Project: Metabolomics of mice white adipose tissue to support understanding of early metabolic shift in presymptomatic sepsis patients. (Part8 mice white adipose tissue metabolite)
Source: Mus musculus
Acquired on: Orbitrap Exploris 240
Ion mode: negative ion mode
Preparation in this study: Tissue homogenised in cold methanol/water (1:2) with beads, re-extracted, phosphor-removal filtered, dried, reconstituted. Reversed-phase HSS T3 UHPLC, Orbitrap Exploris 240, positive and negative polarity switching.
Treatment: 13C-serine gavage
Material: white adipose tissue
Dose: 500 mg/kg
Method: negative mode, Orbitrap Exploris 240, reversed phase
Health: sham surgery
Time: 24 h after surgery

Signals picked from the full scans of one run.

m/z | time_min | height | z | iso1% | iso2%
275.010 | 4.19 | 2.3e6 | - | - | -
316.109 | 4.19 | 5.5e5 | 1 | 14 | -
264.981 | 4.19 | 4.2e5 | - | - | -
360.099 | 4.20 | 3.0e6 | 1 | 16 | 2
406.104 | 4.20 | 1.3e6 | 1 | 16 | 3
231.020 | 4.20 | 7.1e5 | 1 | 4 | -
276.018 | 4.20 | 6.1e5 | 1 | 9 | 8
474.092 | 4.20 | 4.4e5 | 1 | 15 | -
491.194 | 4.20 | 3.5e5 | 1 | 25 | -
265.989 | 4.20 | 3.4e5 | 1 | 8 | 33
433.948 | 4.20 | 3.0e5 | 1 | 22 | -
68.996 | 4.21 | 7.7e5 | - | - | -
102.949 | 4.21 | 3.6e5 | - | - | -
206.973 | 4.26 | 8.6e5 | - | - | -
135.031 | 4.28 | 2.3e6 | 1 | 5 | -
102.949 | 4.32 | 3.2e5 | - | - | -
132.868 | 4.35 | 3.7e5 | - | - | -
134.865 | 4.35 | 3.1e5 | - | - | -
215.868 | 4.36 | 1.3e6 | 1 | 2 | 1
205.840 | 4.37 | 4.0e5 | - | - | -
226.083 | 4.39 | 3.8e5 | - | - | -
68.996 | 4.41 | 1.0e6 | - | - | -
217.119 | 4.41 | 8.2e5 | 1 | 10 | -
180.067 | 4.41 | 5.9e5 | 1 | 10 | -
324.989 | 4.41 | 5.1e5 | - | - | -
225.897 | 4.45 | 1.6e6 | 1 | 3 | 31
135.902 | 4.45 | 1.2e6 | - | - | -
215.869 | 4.45 | 1.0e6 | - | - | -
125.873 | 4.45 | 8.7e5 | - | - | -
217.866 | 4.45 | 6.4e5 | 1 | 2 | 19
127.870 | 4.45 | 5.4e5 | - | - | -
137.899 | 4.45 | 3.7e5 | - | - | -
346.056 | 4.50 | 1.7e6 | 1 | 12 | 2
611.145 | 4.51 | 5.5e6 | 1 | 31 | 35
277.086 | 4.51 | 6.4e5 | - | - | -
665.064 | 4.51 | 5.7e5 | 1 | 41 | 46
191.020 | 4.51 | 4.3e5 | - | - | -
103.040 | 4.52 | 7.7e5 | 1 | 5 | -
237.934 | 4.54 | 5.3e5 | 1 | 6 | 31
247.962 | 4.54 | 5.3e5 | 1 | 6 | -
227.905 | 4.54 | 3.3e5 | - | - | -
151.026 | 4.56 | 8.5e6 | 1 | 6 | -
245.114 | 4.56 | 4.3e5 | - | - | -
265.019 | 4.56 | 4.2e5 | 1 | 8 | -
296.956 | 4.56 | 3.9e5 | 1 | 8 | 14
231.135 | 4.60 | 3.8e5 | - | - | -
243.062 | 4.61 | 6.8e6 | 1 | 11 | 2
357.055 | 4.61 | 6.3e6 | 1 | 13 | 2
112.986 | 4.61 | 4.1e6 | 1 | 2 | -
279.039 | 4.61 | 3.5e6 | 1 | 10 | 34
306.058 | 4.61 | 1.3e6 | 1 | 12 | -
367.927 | 4.61 | 1.2e6 | 1 | 14 | 60
387.985 | 4.61 | 1.2e6 | 1 | 17 | -
289.068 | 4.61 | 1.0e6 | 1 | 12 | -
377.956 | 4.61 | 9.8e5 | 1 | 16 | 27
103.040 | 4.62 | 4.0e5 | 1 | 5 | -
330.061 | 4.65 | 1.7e6 | 1 | 11 | -
245.114 | 4.66 | 6.2e5 | 1 | 11 | -
225.897 | 4.68 | 1.4e6 | 1 | 3 | 31
135.902 | 4.68 | 1.1e6 | 1 | 2 | 30
215.869 | 4.68 | 8.8e5 | 1 | 2 | 65
125.873 | 4.68 | 7.5e5 | - | - | -
127.870 | 4.68 | 4.9e5 | - | - | -
258.146 | 4.68 | 4.9e5 | - | - | -
320.065 | 4.70 | 8.5e6 | 1 | 12 | 2
419.990 | 4.70 | 5.5e5 | 1 | 18 | -
464.988 | 4.70 | 4.4e5 | 1 | 14 | -
641.139 | 4.70 | 3.2e5 | - | - | -
68.996 | 4.72 | 1.1e6 | - | - | -
102.949 | 4.72 | 3.5e5 | 1 | 3 | -
254.070 | 4.73 | 3.4e5 | - | - | -
206.973 | 4.74 | 8.5e5 | 1 | 5 | -
231.135 | 4.76 | 8.3e5 | 1 | 11 | -
178.978 | 4.76 | 8.2e5 | - | - | -
321.049 | 4.80 | 5.4e6 | 1 | 11 | 2
420.974 | 4.80 | 3.6e5 | 1 | 16 | 14
337.044 | 4.82 | 1.2e6 | 1 | 11 | -
132.868 | 4.83 | 4.7e5 | - | - | -
134.865 | 4.83 | 3.5e5 | - | - | -
225.897 | 4.87 | 1.6e6 | 1 | 3 | 32
145.931 | 4.87 | 1.5e6 | - | - | -
135.902 | 4.87 | 1.3e6 | - | - | -
125.873 | 4.87 | 9.8e5 | - | - | -
137.899 | 4.87 | 4.4e5 | - | - | -
259.130 | 4.93 | 4.9e5 | - | - | -
361.961 | 4.93 | 3.0e5 | - | - | -
215.869 | 4.96 | 1.2e6 | - | - | -
127.870 | 4.96 | 6.7e5 | - | - | -
205.840 | 4.96 | 3.6e5 | - | - | -
217.866 | 4.97 | 8.0e5 | - | - | -
207.837 | 4.97 | 3.9e5 | - | - | -
201.124 | 5.01 | 1.2e6 | 1 | 11 | -
346.047 | 5.01 | 4.1e5 | - | - | -
334.081 | 5.01 | 3.6e5 | - | - | -
336.018 | 5.01 | 3.4e5 | - | - | -
259.130 | 5.05 | 1.6e6 | 1 | 12 | -
391.938 | 5.05 | 6.5e5 | 1 | 18 | 55
267.073 | 5.06 | 2.3e7 | 1 | 12 | 2
381.066 | 5.06 | 5.6e6 | 1 | 16 | 3
325.108 | 5.06 | 5.1e6 | 1 | 13 | 4
